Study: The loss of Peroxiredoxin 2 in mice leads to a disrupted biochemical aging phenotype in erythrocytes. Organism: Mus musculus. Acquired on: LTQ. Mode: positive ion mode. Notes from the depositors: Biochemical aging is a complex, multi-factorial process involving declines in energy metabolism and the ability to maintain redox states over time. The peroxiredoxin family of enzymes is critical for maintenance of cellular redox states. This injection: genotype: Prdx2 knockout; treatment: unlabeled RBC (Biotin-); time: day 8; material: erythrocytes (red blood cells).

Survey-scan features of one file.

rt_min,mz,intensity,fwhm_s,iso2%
5.04,808.0,8.5e3,3,-
5.04,569.0,6.9e3,7,-
5.05,326.4,2.6e4,3,-
5.05,327.2,2.4e4,11,-
5.05,408.3,1.9e4,5,-
5.05,350.2,1.8e4,10,-
5.05,340.4,1.7e4,5,-
5.05,599.5,1.2e4,3,-
5.05,750.3,9.4e3,5,-
5.05,684.3,8.9e3,5,-
5.05,985.0,8.3e3,3,-
5.05,520.3,7.6e3,2,-
5.06,600.3,5.2e4,3,-
5.06,690.3,4.8e4,2,24
5.06,605.3,4.5e4,2,-
5.06,322.2,4.3e4,2,-
5.06,561.4,3.8e4,2,-
5.06,644.2,3.8e4,3,-
5.06,556.2,3.6e4,3,-
5.06,281.2,3.6e4,3,-
5.06,649.5,3.4e4,3,-
5.06,717.9,2.8e4,3,-
5.06,688.3,2.7e4,3,-
5.06,693.5,2.0e4,3,-
5.06,646.3,1.5e4,4,-
5.06,997.6,1.2e4,2,-
5.06,613.0,1.1e4,2,-
5.06,700.9,1.0e4,6,-
5.06,549.7,8.7e3,4,-
5.06,491.4,7.9e3,3,-
5.06,140.2,6.8e3,11,-
5.06,214.3,4.5e4,3,-
5.06,308.2,1.7e4,14,-
5.06,514.3,1.6e4,8,-
5.06,522.0,1.5e4,4,-
5.06,972.7,1.3e4,3,-
5.06,719.2,1.2e4,3,-
5.06,545.3,1.0e4,8,-
5.06,473.3,8.7e3,4,-
5.07,263.1,5.3e4,2,-
5.07,686.3,4.1e4,3,-
5.07,738.3,1.1e4,3,-
5.07,741.5,1.0e4,4,-
5.07,740.4,9.7e3,5,-
5.07,578.4,9.2e3,6,-
5.07,452.0,9.1e3,3,-
5.07,640.2,6.6e3,7,-
5.08,435.8,5.1e4,9,-
5.08,410.2,3.7e4,13,-
5.08,472.3,1.5e4,3,-
5.08,679.1,1.2e4,2,-
5.08,287.0,3.3e4,2,-
5.08,754.6,3.1e4,2,-
5.08,295.2,2.4e4,16,-
5.08,756.7,2.0e4,2,-
5.08,717.2,2.0e4,2,-
5.08,533.5,1.6e4,4,-
5.08,695.7,1.4e4,4,-
5.08,728.4,1.0e4,4,-
5.08,536.0,9.6e3,12,-
5.09,866.9,5.7e4,2,-
5.09,454.1,5.3e4,7,-
5.09,586.0,4.4e4,3,-
5.09,499.4,2.5e4,3,-
5.09,515.3,2.4e4,2,-
5.09,716.5,2.1e4,4,-
5.09,831.0,1.7e4,5,-
5.09,513.4,1.7e4,3,-
5.09,564.6,1.6e4,3,-
5.09,523.2,1.4e4,6,-
5.09,668.5,1.3e4,3,-
5.10,453.2,4.0e4,2,-
5.10,785.5,3.5e4,2,-
5.10,856.0,3.0e4,3,-
5.10,849.3,2.9e4,2,-
5.10,831.5,2.9e4,4,-
5.10,488.1,2.8e4,2,-
5.10,563.4,2.6e4,3,-
5.10,517.3,2.6e4,3,-
5.10,408.6,2.5e4,7,-
5.10,502.3,2.1e4,3,-
5.10,707.8,1.7e4,4,-
5.10,524.3,1.3e4,3,-
5.10,737.4,1.2e4,8,-
5.10,525.1,1.2e4,4,-
5.10,638.3,8.7e3,3,-
5.10,558.2,4.6e4,2,-
5.10,614.3,2.2e4,8,-
5.10,516.2,2.0e4,2,-
5.10,853.5,1.9e4,5,-
5.10,534.3,1.4e4,6,-
5.10,482.7,1.3e4,2,-
5.10,681.6,1.2e4,4,-
5.10,781.7,1.2e4,2,-
5.10,669.2,1.1e4,3,-
5.11,650.6,4.4e4,2,-
5.11,422.2,4.2e4,2,-
5.11,798.6,2.4e4,3,-
5.11,782.6,2.3e4,2,-
5.11,570.3,1.9e4,2,-
5.11,788.7,1.4e4,4,-
5.11,775.6,9.1e3,3,-
5.11,530.2,9.0e3,9,-
5.12,330.1,5.9e4,3,-
5.12,273.1,3.6e4,4,-
5.12,310.2,3.5e4,2,-
5.12,704.5,2.4e4,6,-
5.12,783.7,2.3e4,3,-
5.12,331.3,2.2e4,2,-
5.12,412.6,2.0e4,4,-
5.12,575.3,1.9e4,2,-
5.12,553.1,1.7e4,3,-
5.12,462.3,1.6e4,1,-
5.12,648.6,1.2e4,6,-
5.12,358.4,4.6e4,2,-
5.12,423.2,3.3e4,2,-
5.12,353.6,2.9e4,4,-
5.12,312.3,2.5e4,4,-
5.12,444.3,2.2e4,2,-
5.12,459.2,2.1e4,2,-
5.12,827.2,1.6e4,3,-
5.12,342.2,1.6e4,10,-
5.12,806.5,1.3e4,8,-
5.12,557.5,7.4e3,3,-
5.13,414.3,6.0e4,2,-
5.13,477.9,5.0e4,4,-
5.13,858.7,3.8e4,4,-
5.13,663.5,3.3e4,3,-
5.13,702.2,2.6e4,8,-
5.13,658.4,2.3e4,4,-
5.13,771.9,1.9e4,4,-
5.13,684.2,1.9e4,3,-
5.13,724.3,1.7e4,4,-
5.13,340.2,1.4e4,5,-
5.13,744.4,1.4e4,5,-
5.13,836.8,1.2e4,3,-
5.13,698.4,1.1e4,4,-
5.13,657.3,9.4e3,3,-
5.14,411.2,5.2e4,9,-
5.14,388.4,4.7e4,3,-
5.14,452.4,3.7e4,2,-
5.14,533.2,3.6e4,2,-
5.14,315.2,3.3e4,3,-
5.14,678.7,2.9e4,3,-
5.14,316.1,2.7e4,4,-
5.14,374.4,2.4e4,3,-
5.14,304.1,2.3e4,4,-
5.14,619.4,2.2e4,5,-
5.14,659.4,2.0e4,6,-
5.14,545.4,1.8e4,4,-
5.14,456.2,1.7e4,6,-
5.14,554.1,1.6e4,5,-
5.14,572.6,1.6e4,3,-
5.14,610.3,1.5e4,4,-
5.14,662.1,1.3e4,4,-
5.14,568.6,1.2e4,4,-
5.14,555.2,1.1e4,9,-
5.14,465.1,9.6e3,3,-
5.14,492.2,9.3e3,4,-
5.14,483.4,9.1e3,3,-
5.14,410.9,5.1e4,3,-
5.14,258.1,4.8e4,4,-
5.14,306.1,4.8e4,2,-
5.14,660.6,4.2e4,2,-
5.14,834.6,3.9e4,7,-
5.14,345.1,3.8e4,4,-
5.14,511.9,3.6e4,2,-
5.14,257.2,3.6e4,4,-
5.14,311.3,3.5e4,4,-
5.14,272.1,3.4e4,4,-
5.14,221.2,2.9e4,2,-
5.14,679.6,2.7e4,2,-
5.14,450.1,2.6e4,5,-
5.14,509.5,2.3e4,2,-
5.14,455.1,2.0e4,3,-
5.14,250.1,1.7e4,3,-
5.14,730.0,1.5e4,4,-
5.14,729.1,1.5e4,4,-
5.14,742.5,1.3e4,8,-
5.14,777.4,1.3e4,3,-
5.14,457.2,1.2e4,4,-
5.14,635.3,1.2e4,4,-
5.14,643.2,1.0e4,3,-
5.14,623.4,9.6e3,5,-
5.15,363.1,4.8e4,2,-
5.15,271.2,3.4e4,3,-
5.15,331.0,3.4e4,3,-
5.15,835.2,2.9e4,4,-
5.15,778.4,2.9e4,2,-
5.15,586.5,2.6e4,5,-
5.15,238.2,2.4e4,7,-
5.15,497.9,2.2e4,3,-
5.15,620.5,2.0e4,3,-
5.15,807.3,2.0e4,2,-
5.15,282.2,2.0e4,4,-
5.15,829.3,1.8e4,6,-
5.15,526.3,1.8e4,4,-
5.15,674.6,1.8e4,3,-
5.15,753.5,1.5e4,6,-
5.15,504.5,1.2e4,3,-
